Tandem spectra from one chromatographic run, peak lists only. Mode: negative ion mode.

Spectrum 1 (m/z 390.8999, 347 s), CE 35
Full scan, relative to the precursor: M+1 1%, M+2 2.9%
1) (292.730,100.0)
2) (195.022,3.6)

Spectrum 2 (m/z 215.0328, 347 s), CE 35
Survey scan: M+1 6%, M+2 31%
1) (179.018,100.0)
2) (79.015,64.0)
3) (139.963,9.8)
4) (171.052,4.6)
5) (177.116,3.6)
6) (186.930,3.3)
7) (141.107,2.1)
8) (160.886,2.1)

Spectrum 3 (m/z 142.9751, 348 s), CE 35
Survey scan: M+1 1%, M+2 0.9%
1) (96.991,100.0)

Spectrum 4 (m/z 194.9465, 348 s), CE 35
1) (176.895,100.0)
2) (96.966,6.9)

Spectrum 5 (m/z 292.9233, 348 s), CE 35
1) (194.925,100.0)

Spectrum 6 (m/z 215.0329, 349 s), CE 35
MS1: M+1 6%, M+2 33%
1) (179.044,100.0)
2) (79.018,43.7)
3) (160.869,10.2)
4) (177.044,4.1)
5) (154.166,2.1)

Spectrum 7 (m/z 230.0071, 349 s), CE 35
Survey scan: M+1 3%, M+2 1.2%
1) (132.028,100.0)

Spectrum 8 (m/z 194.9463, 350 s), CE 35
1) (176.910,100.0)
2) (96.989,6.0)

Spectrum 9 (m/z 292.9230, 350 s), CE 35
1) (194.908,100.0)

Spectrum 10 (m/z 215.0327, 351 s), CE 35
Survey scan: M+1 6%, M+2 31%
1) (178.983,100.0)
2) (79.003,37.9)
3) (161.200,6.3)
4) (119.069,5.0)
5) (153.084,4.6)
6) (101.886,3.0)
7) (113.052,2.3)

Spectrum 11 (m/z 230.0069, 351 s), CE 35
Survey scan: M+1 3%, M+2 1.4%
1) (131.988,100.0)

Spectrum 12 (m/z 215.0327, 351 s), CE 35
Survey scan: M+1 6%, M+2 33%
1) (179.044,100.0)
2) (79.028,31.3)
3) (118.955,10.6)
4) (161.112,8.3)

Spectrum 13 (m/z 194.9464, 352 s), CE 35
1) (176.906,100.0)
2) (97.088,6.4)

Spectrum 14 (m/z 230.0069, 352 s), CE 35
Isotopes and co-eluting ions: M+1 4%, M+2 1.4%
1) (132.040,100.0)

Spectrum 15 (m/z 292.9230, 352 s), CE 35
1) (194.891,100.0)

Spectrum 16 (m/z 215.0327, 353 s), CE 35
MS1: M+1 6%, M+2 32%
1) (179.051,100.0)
2) (78.989,19.1)
3) (143.023,7.7)
4) (88.958,5.6)
5) (161.056,3.9)
6) (149.132,2.2)

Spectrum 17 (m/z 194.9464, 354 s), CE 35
1) (176.934,100.0)
2) (97.011,6.9)

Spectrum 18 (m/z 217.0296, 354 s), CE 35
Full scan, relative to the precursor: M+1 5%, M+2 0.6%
1) (179.024,100.0)
2) (144.824,70.3)
3) (127.032,45.6)
4) (89.025,36.9)
5) (188.808,24.1)
6) (199.063,16.8)
7) (180.985,8.7)
8) (161.032,8.6)
9) (118.955,4.5)
10) (142.974,2.3)

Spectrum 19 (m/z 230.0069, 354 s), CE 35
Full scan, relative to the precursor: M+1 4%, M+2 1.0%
1) (131.980,100.0)
2) (185.844,2.3)

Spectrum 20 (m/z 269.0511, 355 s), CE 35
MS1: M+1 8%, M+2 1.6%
1) (88.973,100.0)
2) (171.064,9.4)

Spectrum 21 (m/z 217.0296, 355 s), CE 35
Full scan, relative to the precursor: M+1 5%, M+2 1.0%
1) (178.987,100.0)
2) (144.969,26.4)
3) (89.100,20.5)
4) (127.042,17.0)
5) (161.063,14.4)
6) (198.879,6.7)
7) (118.958,5.8)
8) (163.127,2.4)
9) (142.972,2.1)

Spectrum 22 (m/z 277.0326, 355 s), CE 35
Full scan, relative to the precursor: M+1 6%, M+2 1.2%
1) (96.935,100.0)
2) (78.976,3.5)

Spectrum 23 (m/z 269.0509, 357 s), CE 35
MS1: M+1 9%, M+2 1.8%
1) (88.988,100.0)

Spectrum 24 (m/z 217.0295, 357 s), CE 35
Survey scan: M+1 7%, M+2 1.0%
1) (178.914,100.0)
2) (161.055,8.2)
3) (180.951,6.5)
4) (89.118,6.3)
5) (119.071,4.8)
6) (189.031,3.0)
7) (143.008,2.7)
8) (126.972,2.7)

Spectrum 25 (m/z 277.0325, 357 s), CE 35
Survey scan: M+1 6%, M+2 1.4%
1) (96.914,100.0)
2) (78.990,3.6)

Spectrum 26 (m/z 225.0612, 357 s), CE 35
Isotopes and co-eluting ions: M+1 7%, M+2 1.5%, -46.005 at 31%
1) (178.962,100.0)

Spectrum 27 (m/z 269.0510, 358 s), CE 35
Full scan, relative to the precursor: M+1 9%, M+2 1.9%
1) (88.978,100.0)

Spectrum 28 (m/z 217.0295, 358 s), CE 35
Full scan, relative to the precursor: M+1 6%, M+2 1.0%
1) (179.005,100.0)
2) (161.022,8.1)
3) (181.059,6.6)
4) (143.146,5.2)
5) (119.112,4.1)
6) (114.931,3.1)

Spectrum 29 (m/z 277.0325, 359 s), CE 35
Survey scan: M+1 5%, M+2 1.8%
1) (96.970,100.0)
2) (79.056,3.1)

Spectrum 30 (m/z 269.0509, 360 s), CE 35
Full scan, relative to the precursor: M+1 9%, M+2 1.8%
1) (88.997,100.0)

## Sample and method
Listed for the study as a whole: Jatropha curcas, blank sample
Acquired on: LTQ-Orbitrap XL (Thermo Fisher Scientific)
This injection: isolate: KDRI2022_SE15_JC0003; tissue: fruit; dev stage: stage 3; organism: Jatropha curcas
Title: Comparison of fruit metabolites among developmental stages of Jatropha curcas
